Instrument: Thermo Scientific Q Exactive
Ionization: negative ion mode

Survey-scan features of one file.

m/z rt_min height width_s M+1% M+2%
74.990 2.69 2.7e5 4 - -
299.043 2.69 2.2e5 6 - -
434.005 2.69 2.1e5 5 - -
372.065 2.69 2.1e5 3 - -
433.066 2.69 2.0e5 4 - -
145.087 2.69 1.9e5 5 - -
333.206 2.69 1.6e5 7 - -
521.082 2.69 1.5e5 6 - -
401.023 2.69 1.4e5 4 - -
225.007 2.69 1.3e5 7 - -
169.087 2.69 1.1e5 14 - -
404.300 2.69 3.7e5 2 39 -
194.905 2.69 1.9e5 2 - -
389.077 2.69 1.9e5 4 - -
487.400 2.69 1.8e5 3 - -
283.191 2.69 1.7e5 13 - -
374.045 2.69 1.5e5 4 - -
252.884 2.69 1.3e5 2 - -
418.017 2.69 1.2e5 3 - -
515.431 2.70 5.5e5 3 31 -
417.024 2.70 3.2e5 4 - -
745.283 2.70 2.4e5 5 - -
463.116 2.70 2.2e5 2 - -
461.118 2.70 2.2e5 2 - -
229.958 2.70 1.8e5 3 - -
180.038 2.70 1.7e5 9 - -
118.022 2.70 1.5e5 3 - -
661.540 2.70 1.4e5 2 - -
290.106 2.70 1.1e5 4 - -
269.610 2.70 9.2e5 5 - -
371.065 2.70 8.2e5 4 - -
361.187 2.70 3.8e5 3 - -
379.015 2.70 3.2e5 5 - -
359.164 2.70 2.9e5 4 - -
454.170 2.70 2.8e5 3 - -
467.241 2.70 2.1e5 4 - -
639.555 2.70 1.9e5 3 - -
137.986 2.70 1.8e5 4 - -
151.040 2.70 1.7e5 5 - -
344.156 2.70 1.7e5 5 - -
433.226 2.70 1.7e5 4 - -
171.012 2.70 1.6e5 7 - -
465.256 2.70 1.5e5 1 - -
241.108 2.70 1.3e5 3 - -
433.189 2.70 1.3e5 2 - -
267.072 2.70 1.3e5 3 - -
373.062 2.70 1.2e5 3 - -
321.171 2.70 1.2e5 3 - -
685.539 2.70 1.1e5 2 - -
96.960 2.71 5.0e5 2 - -
301.165 2.71 3.5e5 4 - -
389.090 2.71 3.3e5 4 - -
258.991 2.71 2.6e5 3 - -
327.127 2.71 2.5e5 3 - -
80.893 2.71 2.4e5 2 - -
141.092 2.71 2.3e5 7 - -
457.227 2.71 2.3e5 3 - -
335.222 2.71 1.9e5 9 - -
312.299 2.71 1.5e5 8 - -
277.144 2.71 1.4e5 6 - -
265.074 2.71 8.3e5 38 - -
262.620 2.71 7.0e5 5 - -
637.541 2.71 3.2e5 4 - -
203.002 2.71 3.0e5 3 - -
168.066 2.71 2.1e5 2 - -
283.986 2.71 1.8e5 2 - -
145.040 2.71 1.8e5 16 - -
529.256 2.72 8.5e5 7 28 -
389.037 2.72 8.3e5 2 - -
250.001 2.72 6.0e5 7 - -
213.149 2.72 4.7e5 5 - -
80.940 2.72 3.8e5 2 - -
542.242 2.72 3.4e5 2 - -
359.046 2.72 3.2e5 4 - -
479.372 2.72 2.8e5 4 - -
250.993 2.72 2.7e5 6 - -
270.111 2.72 2.7e5 4 - -
229.044 2.72 2.4e5 4 - -
260.082 2.72 2.3e5 6 - -
447.358 2.72 2.3e5 3 - -
462.295 2.72 2.2e5 2 - -
611.246 2.72 1.8e5 3 - -
243.196 2.72 1.7e5 4 - -
505.256 2.72 1.7e5 2 - -
149.060 2.72 1.7e5 3 - -
415.306 2.72 8.5e5 6 39 -
311.295 2.72 8.3e5 7 - -
510.252 2.72 8.1e5 6 - -
555.317 2.72 5.4e5 8 - -
283.419 2.72 5.0e5 2 - -
456.168 2.72 3.4e5 4 - -
243.992 2.72 2.4e5 4 - -
84.951 2.72 2.3e5 7 - -
135.012 2.72 1.9e5 8 - -
327.959 2.72 1.8e5 4 - -
336.661 2.73 4.4e5 10 - -
431.338 2.73 3.6e5 8 - -
501.416 2.73 3.6e5 4 - -
255.365 2.73 3.3e5 3 - -
515.267 2.73 3.1e5 3 - -
349.167 2.73 3.1e5 2 - -
568.330 2.73 2.6e5 2 - -
123.045 2.73 2.0e5 5 - -
610.300 2.73 1.1e5 3 - -
382.195 2.73 3.3e5 3 - -
356.155 2.73 2.8e5 3 - -
722.597 2.73 2.7e5 5 - -
515.303 2.73 2.7e5 2 - -
250.027 2.73 2.5e5 6 - -
262.002 2.73 2.2e5 5 - -
586.512 2.73 1.4e5 5 - -
275.045 2.73 1.2e5 5 - -
224.027 2.74 7.4e5 13 - -
82.954 2.74 6.1e5 8 - -
514.263 2.74 4.6e5 4 - -
107.050 2.74 3.5e5 1 - -
405.207 2.74 2.7e5 5 - -
217.017 2.74 2.2e5 3 - -
124.991 2.74 1.2e5 5 - -
496.272 2.74 9.1e5 5 - -
453.175 2.74 7.5e5 3 - -
556.331 2.74 6.2e5 4 - -
621.400 2.74 5.4e5 3 - -
481.256 2.74 5.3e5 2 - -
315.253 2.74 3.4e5 5 - -
532.275 2.74 3.3e5 10 - -
305.096 2.74 2.9e5 3 - -
537.342 2.74 2.9e5 4 - -
309.101 2.74 2.9e5 2 - -
397.281 2.74 2.7e5 5 - -
288.018 2.74 2.5e5 4 - -
353.232 2.74 1.2e5 4 - -
313.238 2.74 1.2e5 4 - -
401.291 2.75 8.5e5 5 43 -
116.928 2.75 7.3e5 7 - -
585.509 2.75 4.8e5 11 - -
769.501 2.75 4.4e5 5 63 -
351.218 2.75 4.1e5 5 - -
122.037 2.75 2.7e5 2 - -
171.102 2.75 2.7e5 2 - -
298.116 2.75 2.4e5 2 - -
299.119 2.75 1.4e5 3 - -
233.012 2.75 1.1e5 4 - -
267.090 2.75 6.3e5 29 - -
178.014 2.75 5.1e5 2 - -
509.122 2.75 4.9e5 7 - -
311.168 2.75 4.7e5 2 - -
325.184 2.75 3.9e5 4 - -
264.008 2.75 3.8e5 2 - -
337.167 2.75 3.6e5 2 - -
459.332 2.75 3.2e5 7 - -
560.335 2.75 3.0e5 4 - -
279.160 2.75 2.7e5 1 - -
136.991 2.75 1.2e5 2 - -
336.159 2.76 9.2e5 11 - -
461.290 2.76 7.6e5 6 - -
641.572 2.76 7.3e5 7 - -
330.273 2.76 6.6e5 5 - -
400.305 2.76 5.3e5 5 - -
329.096 2.76 3.6e5 3 - -
463.306 2.76 3.0e5 5 - -
608.284 2.76 2.7e5 4 - -
180.033 2.76 1.9e5 10 - -
622.404 2.76 1.5e5 2 - -
655.551 2.76 1.2e5 3 - -
268.080 2.76 1.1e5 2 - -
368.246 2.76 9.6e5 6 - -
372.274 2.76 9.0e5 8 27 -
349.086 2.76 7.6e5 5 - -
694.566 2.76 6.7e5 5 - -
215.015 2.76 5.5e5 2 - -
100.737 2.76 5.0e5 6 - -
473.384 2.76 4.7e5 4 - -
423.686 2.76 4.3e5 4 - -
208.043 2.76 4.0e5 5 - -
561.309 2.76 3.7e5 4 - -
356.176 2.76 3.4e5 3 - -
439.160 2.76 3.4e5 3 - -
475.769 2.76 3.3e5 3 - -
154.014 2.76 3.2e5 5 - -
497.348 2.76 3.2e5 2 - -
363.165 2.76 3.0e5 3 - -
222.023 2.76 2.9e5 4 - -
433.224 2.76 2.8e5 2 - -
473.165 2.76 2.8e5 3 - -
112.971 2.76 2.6e5 5 - -
279.029 2.76 2.4e5 4 - -
298.046 2.76 1.7e5 5 - -
137.024 2.76 1.7e5 15 - -
194.028 2.76 1.6e5 5 - -
263.013 2.76 1.3e5 4 - -
616.223 2.77 5.9e5 4 - -
652.294 2.77 4.0e5 3 - -
167.034 2.77 3.5e5 4 - -
483.333 2.77 2.8e5 2 - -
238.018 2.77 2.5e5 4 - -
305.119 2.77 1.5e5 3 - -
99.926 2.77 1.5e5 5 - -
547.294 2.77 7.8e5 4 44 -
130.944 2.77 4.6e5 5 - -
352.321 2.77 2.9e5 3 - -
848.382 2.77 2.4e5 4 - -
297.614 2.78 8.1e5 3 - -
666.534 2.78 6.8e5 4 - -
865.500 2.78 5.2e5 4 - -
357.207 2.78 5.1e5 5 - -
530.277 2.78 4.8e5 4 - -
614.544 2.78 4.4e5 7 - -
376.269 2.78 4.0e5 4 - -
410.222 2.78 3.7e5 5 - -
223.133 2.78 3.6e5 4 - -
480.307 2.78 3.1e5 3 - -
161.009 2.78 7.9e5 8 - -
503.207 2.78 6.2e5 4 - -
283.115 2.78 4.3e5 2 - -
135.971 2.78 4.0e5 10 - -
275.045 2.78 2.8e5 2 - -
355.664 2.78 1.1e5 3 - -
412.343 2.79 5.2e5 4 - -
93.034 2.79 4.2e5 2 - -
190.014 2.79 3.1e5 2 - -
97.450 2.79 2.4e5 5 - -
349.203 2.79 2.4e5 3 - -
298.246 2.79 2.3e5 4 - -
299.044 2.79 2.3e5 4 - -
335.222 2.79 2.2e5 2 - -
313.111 2.79 2.1e5 5 - -
115.920 2.79 8.3e5 8 - -
594.240 2.79 5.9e5 6 38 -
451.205 2.79 3.4e5 5 - -
441.229 2.79 3.3e5 8 - -
550.245 2.79 2.6e5 3 - -
122.975 2.79 2.3e5 3 - -
515.304 2.79 1.7e5 3 - -
453.203 2.80 4.6e5 5 - -
415.138 2.80 3.6e5 5 - -
120.016 2.80 2.9e5 2 - -
419.210 2.80 2.2e5 2 - -
866.505 2.80 2.1e5 6 - -
387.238 2.80 2.0e5 2 - -
451.305 2.81 3.8e5 8 - -
168.066 2.81 2.1e5 3 - -
371.281 2.81 7.8e5 5 - -
743.472 2.81 7.0e5 5 58 -
183.066 2.81 4.9e5 11 - -
771.504 2.81 4.1e5 4 - -
407.256 2.81 3.5e5 2 - -
283.414 2.81 3.2e5 4 - -
315.057 2.81 2.4e5 4 - -
417.057 2.82 6.4e5 6 - -
112.955 2.82 4.8e5 12 - -
390.056 2.82 4.3e5 2 - -
329.190 2.82 4.0e5 5 - -
351.145 2.82 1.7e5 5 - -
457.227 2.82 1.6e5 4 - -
201.113 2.82 1.1e5 3 - -
129.092 2.82 9.0e5 6 - -
449.174 2.82 5.8e5 4 - -
493.122 2.82 3.7e5 4 - -
122.032 2.82 3.3e5 2 - -
519.202 2.82 3.2e5 4 - -
459.368 2.82 2.3e5 2 - -
237.092 2.82 1.9e5 2 - -
113.024 2.82 1.9e5 2 - -
349.166 2.82 1.8e5 2 - -
218.977 2.82 1.7e5 4 - -
255.105 2.83 4.6e5 3 - -
80.894 2.83 3.1e5 4 - -
417.586 2.83 6.1e5 6 - -
96.960 2.83 4.7e5 4 - -
138.019 2.83 4.4e5 69 - -
429.195 2.83 3.0e5 3 - -
613.956 2.83 2.3e5 4 - -
577.374 2.83 2.3e5 9 - -
476.227 2.83 2.2e5 3 - -
772.507 2.83 2.2e5 3 - -
241.217 2.83 2.0e5 7 - -
260.034 2.83 2.0e5 4 - -
199.134 2.83 1.7e5 5 - -
359.206 2.83 1.6e5 3 - -
241.144 2.83 1.6e5 1 - -
165.055 2.83 1.5e5 4 - -
401.324 2.83 1.3e5 2 - -
461.347 2.84 7.2e5 5 33 -
333.228 2.84 4.4e5 5 17 -
478.226 2.84 4.2e5 5 - -
255.360 2.84 3.8e5 4 - -
457.185 2.84 3.0e5 3 - -
239.128 2.84 2.9e5 3 - -
337.167 2.84 2.1e5 2 - -
133.066 2.84 1.9e5 3 - -
327.181 2.84 1.9e5 3 - -
481.254 2.84 1.6e5 2 - -
153.092 2.84 1.4e5 2 - -
403.269 2.84 6.2e5 5 25 -
175.024 2.84 4.8e5 6 - -
462.232 2.84 3.7e5 8 - -
495.120 2.84 3.2e5 5 - -
492.278 2.84 2.8e5 5 - -
299.259 2.84 2.7e5 3 - -
611.958 2.84 2.6e5 3 - -
467.102 2.84 2.1e5 5 - -
486.231 2.84 1.6e5 3 - -
384.148 2.84 1.5e5 3 - -
230.996 2.84 1.4e5 4 - -
473.548 2.84 1.4e5 3 - -
156.001 2.84 1.4e5 5 - -
307.264 2.84 1.2e5 2 - -
85.029 2.85 3.4e5 7 - -
264.631 2.85 3.2e5 4 - -
145.050 2.85 2.2e5 3 - -
80.940 2.85 1.9e5 6 - -
215.165 2.85 1.7e5 5 - -
547.080 2.85 1.3e5 2 - -
455.315 2.85 1.3e5 3 - -
570.310 2.85 1.2e5 3 - -
264.625 2.85 4.2e5 5 - -
233.154 2.85 2.1e5 2 - -
361.186 2.85 1.9e5 1 - -
224.165 2.85 1.2e5 3 - -
453.221 2.86 3.5e5 4 - -
465.103 2.86 2.4e5 3 - -
505.186 2.86 2.1e5 3 - -
542.314 2.86 2.0e5 2 - -
335.150 2.86 1.8e5 3 - -
116.050 2.86 1.6e5 2 - -
926.470 2.86 1.5e5 2 - -
479.229 2.86 1.4e5 2 - -
121.013 2.86 1.4e5 4 - -
586.512 2.86 1.3e5 2 - -
118.030 2.86 1.3e5 4 - -
221.154 2.86 1.2e5 7 - -
80.965 2.86 1.2e5 4 - -
769.501 2.86 1.2e5 3 - -
249.149 2.86 1.2e5 3 - -
76.970 2.86 5.2e5 30 - -
313.119 2.86 5.2e5 6 - -
373.296 2.86 3.6e5 4 - -
374.045 2.86 3.3e5 6 - -
331.191 2.86 2.6e5 6 - -
137.986 2.86 2.5e5 3 - -
626.387 2.86 2.2e5 3 68 -
485.248 2.86 2.0e5 5 - -
190.007 2.86 1.9e5 3 - -
461.219 2.86 1.7e5 5 - -
174.059 2.86 1.6e5 4 - -
300.986 2.86 1.6e5 2 - -
191.107 2.86 1.5e5 3 - -
609.509 2.86 1.5e5 4 - -
385.178 2.86 1.5e5 2 - -
131.071 2.86 1.3e5 4 - -
194.905 2.86 1.2e5 2 - -
417.602 2.87 6.2e5 3 - -
136.040 2.87 3.7e5 4 - -
448.216 2.87 3.5e5 5 - -
464.246 2.87 3.5e5 7 - -
215.014 2.87 3.1e5 16 - -
455.220 2.87 3.0e5 4 - -
162.056 2.87 2.3e5 4 - -
283.155 2.87 2.1e5 5 - -
466.263 2.87 1.7e5 5 - -
271.155 2.87 1.5e5 2 - -
355.166 2.87 1.4e5 2 - -
185.154 2.87 1.2e5 4 - -
430.354 2.87 1.1e5 2 - -
533.217 2.87 3.3e5 5 - -
227.129 2.87 2.5e5 6 - -
140.919 2.87 2.4e5 5 - -
151.040 2.87 2.3e5 7 - -
474.255 2.87 2.3e5 5 - -
225.124 2.87 2.2e5 4 - -
225.113 2.87 1.7e5 9 - -
463.234 2.87 1.5e5 2 - -
363.146 2.87 1.5e5 3 - -
655.551 2.87 1.5e5 3 - -
349.202 2.87 1.4e5 2 - -
682.380 2.87 1.3e5 5 - -
396.348 2.87 1.2e5 7 - -
390.547 2.88 3.5e5 3 - -
514.667 2.88 3.5e5 3 - -
335.222 2.88 1.4e5 2 - -
84.009 2.88 1.1e5 3 - -
460.216 2.88 4.8e5 5 - -
255.009 2.88 2.4e5 5 - -
375.042 2.88 1.9e5 4 - -
361.223 2.88 1.8e5 7 - -
270.207 2.88 1.5e5 2 - -
485.750 2.88 1.5e5 4 - -
530.268 2.88 1.4e5 3 - -
155.107 2.88 1.4e5 4 - -
511.890 2.88 1.2e5 2 - -
201.113 2.88 1.2e5 3 - -
356.157 2.88 1.1e5 3 - -
142.917 2.89 2.9e5 4 - -
166.044 2.89 2.6e5 5 - -
95.980 2.89 2.0e5 5 - -
209.118 2.89 1.5e5 5 - -
447.204 2.89 1.5e5 3 - -
265.144 2.89 1.5e5 6 - -
141.055 2.89 1.2e5 4 - -
